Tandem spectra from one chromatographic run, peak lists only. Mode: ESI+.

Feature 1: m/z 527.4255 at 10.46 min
# Product m/z	intensity
89.0718	9
165.0155	11
165.0972	12
184.8904	10
190.9080	8
205.1975	8
222.9788	11
248.1610	11
252.9752	13
303.2656	12
312.9478	11
338.9689	10
354.2410	8
357.1164	14
363.0877	10
373.2368	8
386.9984	9
388.3957	13
467.9462	10
483.3753	9
499.5611	8
507.3531	8
508.4237	9
514.4973	10
520.8336	10
525.2905	11
525.4033	18
527.4279	100

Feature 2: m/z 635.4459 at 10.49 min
# Product m/z	intensity
85.1064	10
87.0528	11
89.0568	9
99.0893	9
124.0883	11
236.1662	10
242.0770	8
280.8691	8
300.8198	10
311.2903	10
312.1326	10
359.1893	9
386.7365	9
392.3311	10
409.1743	15
411.2041	11
440.3549	8
478.3104	9
482.5236	9
499.2769	9
505.3224	10
521.3040	15
523.3262	24
533.3702	11
551.2941	8
632.4389	9
633.4312	87
635.4492	100

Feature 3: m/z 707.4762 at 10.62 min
# Product m/z	intensity
124.0906	16
127.1516	17
147.0854	22
177.1210	17
186.0778	18
208.8901	16
214.1524	17
255.1171	17
287.1806	23
311.7079	22
315.0403	18
322.8966	16
327.0354	22
336.1477	20
373.1487	21
385.2292	16
402.8266	16
433.1020	17
485.3049	19
492.9368	17
501.3179	16
522.3080	19
551.3644	18
569.2915	17
690.4512	17
704.4933	19
705.4629	41
707.4752	100

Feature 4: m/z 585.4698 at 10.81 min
# Product m/z	intensity
125.1380	15
139.1370	13
162.0164	13
176.0620	13
185.9912	12
205.0213	12
217.0851	12
218.9341	14
235.1266	12
266.2858	15
268.1249	13
282.2788	29
319.0471	13
350.2868	13
351.0872	15
358.1544	14
380.9691	12
388.0750	12
419.3261	14
443.3168	13
452.2352	14
465.3618	12
470.3322	13
541.4443	13
553.8554	19
582.8872	14
583.3579	13
585.4683	100

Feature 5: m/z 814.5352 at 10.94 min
# Product m/z	intensity
87.0533	23
100.1348	16
101.0817	15
101.1017	16
123.9511	18
157.1262	17
171.1044	19
173.0783	16
176.1435	17
200.1231	100
203.1308	26
206.1411	20
229.1448	29
233.1717	15
261.1682	30
275.2178	15
287.1737	15
319.2103	16
333.0081	17
368.7802	15
383.0123	17
444.1172	17
564.7520	16
649.3879	16
698.9597	17
707.4479	22
812.0729	22
814.5325	66

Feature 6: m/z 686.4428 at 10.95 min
# Product m/z	intensity
87.0534	22
132.1006	25
148.9838	24
184.9082	25
185.1191	24
190.8998	20
200.1211	23
203.1299	25
221.1394	21
255.1519	21
265.1870	33
281.9529	21
293.1977	27
296.1856	28
321.2234	25
373.1102	21
393.1860	22
397.1652	22
417.2533	24
430.3057	21
458.2787	24
501.3534	28
545.4708	31
551.3688	22
603.0101	28
607.0194	21
684.4241	25
686.4417	100

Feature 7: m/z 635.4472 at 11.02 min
# Product m/z	intensity
122.8427	11
160.8646	11
163.0070	13
213.0127	11
216.9238	11
231.1195	10
237.1141	12
254.1273	11
255.0217	10
273.0620	14
273.1409	10
303.0096	11
306.8939	11
349.2418	11
362.7621	10
411.2059	14
435.0856	13
465.2369	11
478.2365	14
499.2057	10
521.3034	15
523.3223	21
527.3184	10
575.3497	10
592.5172	11
632.4026	11
633.4308	53
635.4483	100

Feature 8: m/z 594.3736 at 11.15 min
# Product m/z	intensity
128.1351	13
139.1040	16
142.9468	17
160.0502	14
163.0019	13
172.0838	100
177.0204	13
215.0937	14
224.9869	14
293.9946	13
311.2958	13
312.3221	13
331.1188	33
333.1132	25
336.2684	56
337.2741	23
371.1644	14
414.6777	13
422.2900	15
435.3428	44
436.3504	21
525.1841	13
548.3907	16
591.3430	56
591.4091	15
592.2722	14
592.3434	18
594.3739	74

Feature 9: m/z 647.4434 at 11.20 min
# Product m/z	intensity
163.0071	14
175.1425	18
210.8858	14
245.1206	15
282.3135	16
304.1617	14
308.8298	15
313.0078	16
326.8737	15
341.1942	15
343.2130	15
381.2871	15
405.0959	16
443.1501	20
478.9791	15
483.1643	20
511.2518	17
584.7143	19
600.0071	15
614.6346	14
617.4687	19
630.4731	18
631.4915	22
632.4965	17
645.3268	14
645.4948	17
645.5339	14
647.4473	100

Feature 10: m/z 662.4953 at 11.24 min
# Product m/z	intensity
89.0665	14
90.9841	13
107.9767	14
127.0799	11
128.0384	14
129.9913	11
137.0534	13
163.0046	13
203.1782	15
209.1287	12
217.0821	15
253.2189	12
260.1326	12
263.9262	13
280.1568	12
281.2158	11
366.2234	12
386.9870	11
387.2295	13
420.3093	25
466.2411	11
523.4640	16
550.3809	38
551.3767	12
552.3638	12
595.6960	13
659.6021	13
662.5015	100

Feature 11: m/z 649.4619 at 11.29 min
# Product m/z	intensity
123.0845	10
138.9119	9
167.0742	12
183.0667	11
188.1142	9
188.1496	10
195.0677	9
198.0317	9
202.1226	9
211.0647	14
213.0788	12
264.1232	10
268.2646	11
268.9032	10
275.0134	11
336.9190	9
404.9677	9
442.7693	13
483.1133	11
491.1817	9
519.4193	9
537.3402	18
538.3373	10
589.4417	12
647.3531	9
647.4415	47
647.5958	9
649.4636	100

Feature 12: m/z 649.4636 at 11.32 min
# Product m/z	intensity
57.9874	8
155.0739	9
177.0523	8
185.0931	11
190.1235	9
206.9526	7
213.0801	20
226.9502	8
239.0896	7
244.8873	7
262.0759	7
286.1369	8
315.0458	9
350.1583	9
350.2346	8
363.0312	8
421.2396	7
476.8641	8
477.3113	12
537.3351	11
538.3467	12
538.4186	9
589.4407	14
630.4712	9
646.9249	8
647.1613	9
647.4412	62
649.4630	100

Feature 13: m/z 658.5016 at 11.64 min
# Product m/z	intensity
126.9813	5
134.0750	5
225.0806	9
243.0856	6
244.9808	5
259.0150	5
280.2601	7
283.2563	7
298.2056	5
324.1124	5
344.2857	5
346.7947	5
425.9463	5
432.2417	9
433.2363	5
434.2526	6
435.2542	6
462.9934	5
487.3117	5
520.3898	5
544.3652	8
545.3594	9
546.3796	15
547.3762	6
549.3253	7
601.4484	8
656.4827	12
658.5009	100

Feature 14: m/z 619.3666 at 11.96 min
# Product m/z	intensity
120.9946	14
163.1109	13
190.9929	15
216.0374	16
221.7692	17
246.0859	13
255.1230	17
298.2289	13
312.1743	18
315.1844	22
344.8680	14
345.2704	13
349.2562	12
371.1595	17
413.9814	13
451.3131	13
467.2666	15
481.2663	12
529.5157	14
549.1765	14
559.9102	12
573.3665	21
601.3849	13
607.9398	14
617.2977	12
617.3718	13
617.4241	16
619.3663	100

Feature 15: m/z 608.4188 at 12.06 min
# Product m/z	intensity
107.0566	7
153.9595	8
154.0748	11
154.0952	8
169.0849	9
172.0814	11
199.0960	7
209.0739	7
237.1111	12
243.9486	7
284.7501	8
313.1044	9
318.1810	7
327.1970	8
336.2672	14
337.2722	7
347.0906	13
358.9859	7
374.9131	7
435.2971	7
435.3394	12
436.3420	9
448.3792	7
455.4871	8
534.3364	7
551.3408	7
606.3116	17
608.4186	100

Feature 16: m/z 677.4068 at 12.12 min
# Product m/z	intensity
87.0537	14
124.0752	17
148.9838	14
177.0787	14
206.8981	15
220.1739	14
226.9523	14
243.0894	14
264.9152	14
267.0321	16
273.9102	14
289.1477	17
351.1799	14
371.1201	18
385.1315	14
437.2236	14
475.1551	14
481.1273	17
495.2631	15
529.0864	14
542.3091	15
593.4999	18
614.3929	17
633.4395	14
644.5693	14
675.3813	23
675.5621	15
677.4063	100

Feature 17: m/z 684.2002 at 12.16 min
# Product m/z	intensity
105.0956	16
204.8249	15
206.1413	15
210.0467	14
216.9235	15
218.9193	15
221.0833	19
226.9477	22
244.1600	17
257.1978	16
281.0515	15
296.1040	27
296.1529	16
352.8920	18
355.0661	42
355.1398	16
356.0730	27
357.0642	17
357.9926	15
359.0266	29
361.1362	17
420.0060	18
429.0855	100
430.0902	25
431.0869	31
463.2114	16
489.0440	16
684.1987	62

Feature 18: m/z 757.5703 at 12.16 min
# Product m/z	intensity
87.0519	11
158.9719	11
206.8954	12
216.9247	14
218.9252	11
223.0620	12
233.9143	12
245.0833	13
297.9069	12
298.0922	11
299.0883	11
302.8264	11
311.0415	13
341.1319	14
351.0051	12
356.9365	11
357.1393	12
364.9122	14
415.0384	12
430.0916	12
487.0934	11
545.3550	11
588.0117	15
645.4366	12
646.4498	12
688.4523	11
755.4368	11
757.5691	100

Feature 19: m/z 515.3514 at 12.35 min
# Product m/z	intensity
107.9716	65
149.0079	61
158.9696	66
162.0591	82
185.9339	78
194.0267	71
195.1025	68
208.8927	63
226.1391	100
226.9469	74
238.8925	62
256.2610	67
256.2897	72
260.8091	70
276.9946	66
301.2092	62
303.1581	67
309.1753	60
319.0038	61
332.9533	60
343.7689	71
345.2077	76
347.0050	68
371.0929	60
455.3467	72
470.3053	62
482.3616	83
513.3495	72

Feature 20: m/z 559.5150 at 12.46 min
# Product m/z	intensity
90.9821	15
132.9953	13
158.9671	15
163.0041	23
170.9666	16
174.0210	14
191.0316	16
226.9593	14
252.9821	15
271.1144	14
299.0296	14
319.1426	18
323.2251	14
327.1035	16
345.1674	14
354.3608	13
370.0141	13
371.1698	16
383.2924	14
421.2205	16
435.2805	14
458.2999	13
474.3494	19
501.2954	14
556.4542	13
557.4274	17
557.5042	34
559.5172	100

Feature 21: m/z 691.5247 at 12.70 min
# Product m/z	intensity
119.0980	15
158.9644	14
162.0518	13
216.9317	29
225.1242	14
226.9583	30
242.2937	14
285.0959	13
339.3170	15
340.0387	14
353.2529	16
364.9691	14
377.2263	14
385.0108	14
413.1817	13
416.1163	13
427.1777	15
497.3912	16
499.3571	15
578.3771	16
579.3911	15
580.3895	13
625.4699	14
649.4525	13
689.0157	13
689.4458	25
689.5096	37
691.5304	100

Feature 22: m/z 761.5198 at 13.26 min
# Product m/z	intensity
90.9867	12
114.8970	11
125.0445	10
128.8877	11
150.9774	12
157.1102	11
158.9668	12
167.8877	10
184.0784	41
188.1005	12
189.0586	10
216.1457	10
216.9384	10
226.9509	27
233.1699	17
247.1163	100
247.1494	12
248.1331	10
259.0371	10
286.8975	11
288.8401	10
306.2813	12
318.2271	10
385.1783	10
428.7442	12
537.3914	39
617.5972	11
619.9386	10

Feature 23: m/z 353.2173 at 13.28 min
# Product m/z	intensity
61.9827	15
76.9594	12
117.9661	10
124.0928	9
124.1304	12
146.0818	10
148.0920	42
149.0930	23
150.1043	10
172.0886	16
173.0704	10
186.1184	9
191.8980	9
193.7944	5
206.8695	9
230.1404	100
231.1252	10
232.0996	8
232.1432	12
237.1172	10
254.1432	13
256.1754	7
271.2421	9
291.1623	8
295.1600	10
310.3441	8
316.1631	14
335.2171	7

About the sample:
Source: Mus musculus
Mass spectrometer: maXis
Sample: method: extraction methanol-water (1:1); C18 positive ESI; genotype: specific pathogen free; sex: female; extract: methanol-water (1:1); health: healthy
Data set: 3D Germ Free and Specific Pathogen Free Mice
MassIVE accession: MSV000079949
